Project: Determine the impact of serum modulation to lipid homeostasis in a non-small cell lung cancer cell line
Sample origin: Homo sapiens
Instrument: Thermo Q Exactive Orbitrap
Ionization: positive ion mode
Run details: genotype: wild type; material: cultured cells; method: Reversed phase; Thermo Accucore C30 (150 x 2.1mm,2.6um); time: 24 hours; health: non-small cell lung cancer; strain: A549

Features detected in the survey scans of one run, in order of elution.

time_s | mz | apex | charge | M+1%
1195 | 595.571 | 8.1e5 | 1 | 48
1195 | 326.317 | 7.7e5 | 1 | 22
1195 | 611.625 | 7.4e5 | 1 | 33
1195 | 324.310 | 6.6e5 | 1 | 33
1195 | 588.557 | 5.1e5 | - | -
1195 | 626.542 | 4.7e5 | - | -
1195 | 592.570 | 4.4e5 | - | -
1195 | 322.304 | 4.3e5 | - | -
1195 | 608.553 | 3.9e5 | 1 | 46
1195 | 602.533 | 3.5e5 | - | -
1195 | 624.535 | 2.7e5 | - | -
1195 | 554.514 | 2.5e5 | 1 | 37
1195 | 320.297 | 1.9e5 | - | -
1195 | 574.580 | 1.8e5 | - | -
1195 | 572.573 | 1.7e5 | - | -
1195 | 560.534 | 1.5e5 | - | -
1195 | 598.540 | 1.5e5 | - | -
1195 | 802.573 | 1.4e5 | - | -
1195 | 561.537 | 1.2e5 | - | -
1196 | 619.580 | 1.0e6 | - | -
1196 | 607.611 | 9.9e5 | 1 | 39
1196 | 605.605 | 9.6e5 | 1 | 40
1196 | 580.529 | 9.4e5 | 1 | 42
1196 | 586.540 | 9.4e5 | 1 | 29
1196 | 606.546 | 9.0e5 | 1 | 39
1196 | 628.549 | 8.6e5 | 1 | 55
1196 | 620.583 | 8.4e5 | - | -
1196 | 339.289 | 7.2e5 | 1 | 22
1196 | 632.562 | 7.2e5 | 1 | 34
1196 | 631.620 | 6.7e5 | 1 | 38
1196 | 313.273 | 6.4e5 | 1 | 17
1196 | 328.324 | 5.7e5 | - | -
1196 | 604.540 | 5.0e5 | 1 | 48
1196 | 577.519 | 4.8e5 | 1 | 38
1196 | 551.504 | 4.8e5 | 1 | 34
1196 | 634.568 | 4.2e5 | 1 | 32
1196 | 590.564 | 3.8e5 | - | -
1196 | 591.496 | 3.7e5 | 1 | 34
1196 | 593.563 | 3.5e5 | - | -
1196 | 610.560 | 2.8e5 | 1 | 60
1196 | 562.541 | 2.8e5 | - | -
1196 | 330.330 | 2.7e5 | - | -
1196 | 564.548 | 2.6e5 | - | -
1196 | 566.555 | 2.5e5 | - | -
1196 | 594.567 | 2.3e5 | - | -
1196 | 698.593 | 2.3e5 | - | -
1196 | 323.307 | 2.1e5 | - | -
1196 | 636.496 | 2.1e5 | - | -
1196 | 600.527 | 2.0e5 | - | -
1196 | 350.326 | 1.7e5 | - | -
1196 | 568.559 | 1.7e5 | - | -
1196 | 585.546 | 1.6e5 | - | -
1196 | 576.587 | 1.4e5 | - | -
1196 | 646.597 | 1.4e5 | - | -
1196 | 780.590 | 1.1e6 | 1 | 49
1196 | 646.538 | 1.1e6 | 1 | 38
1196 | 617.512 | 8.3e5 | 1 | 35
1196 | 633.626 | 4.4e5 | 1 | 52
1196 | 603.536 | 3.3e5 | - | -
1196 | 637.640 | 3.1e5 | 1 | 46
1196 | 649.609 | 2.8e5 | 1 | 54
1196 | 584.542 | 1.7e5 | - | -
1196 | 658.577 | 1.2e5 | - | -
1197 | 756.635 | 7.4e5 | 1 | 51
1197 | 643.528 | 2.9e5 | 1 | 39
1197 | 647.601 | 2.3e5 | 1 | 53
1197 | 808.688 | 2.1e5 | 1 | 52
1197 | 636.575 | 1.9e5 | - | -
1197 | 662.511 | 1.8e5 | - | -
1197 | 782.652 | 1.6e5 | 1 | 72
1197 | 594.577 | 1.3e5 | - | -
1197 | 633.486 | 1.2e5 | - | -
1197 | 651.615 | 3.9e5 | 1 | 49
1197 | 649.588 | 1.2e5 | - | -
1199 | 662.571 | 4.9e5 | 1 | 44
1199 | 665.582 | 3.7e5 | 1 | 40
1199 | 344.314 | 1.5e5 | - | -
1199 | 667.527 | 1.5e5 | - | -
1199 | 732.590 | 1.4e5 | - | -
1199 | 670.537 | 1.3e5 | - | -
1199 | 848.652 | 9.3e5 | 1 | 55
1199 | 829.678 | 8.2e5 | 1 | 53
1199 | 798.636 | 7.7e5 | 1 | 34
1199 | 801.683 | 6.0e5 | 1 | 50
1199 | 800.672 | 3.4e5 | - | -
1199 | 795.608 | 2.4e5 | - | -
1199 | 591.620 | 1.7e5 | - | -
1199 | 314.268 | 1.6e5 | - | -
1200 | 648.617 | 1.9e5 | - | -
1200 | 626.634 | 4.9e5 | - | -
1200 | 608.624 | 2.0e5 | - | -
1201 | 846.291 | 3.3e5 | - | -
1201 | 847.291 | 3.0e5 | 1 | 71
1201 | 698.359 | 1.2e5 | - | -
1201 | 894.629 | 1.5e5 | - | -
1202 | 761.665 | 1.1e6 | 1 | 39
1202 | 759.658 | 9.8e5 | 1 | 52
1202 | 765.678 | 6.4e5 | 1 | 43
1202 | 796.620 | 5.2e5 | - | -
1202 | 755.644 | 4.5e5 | - | -
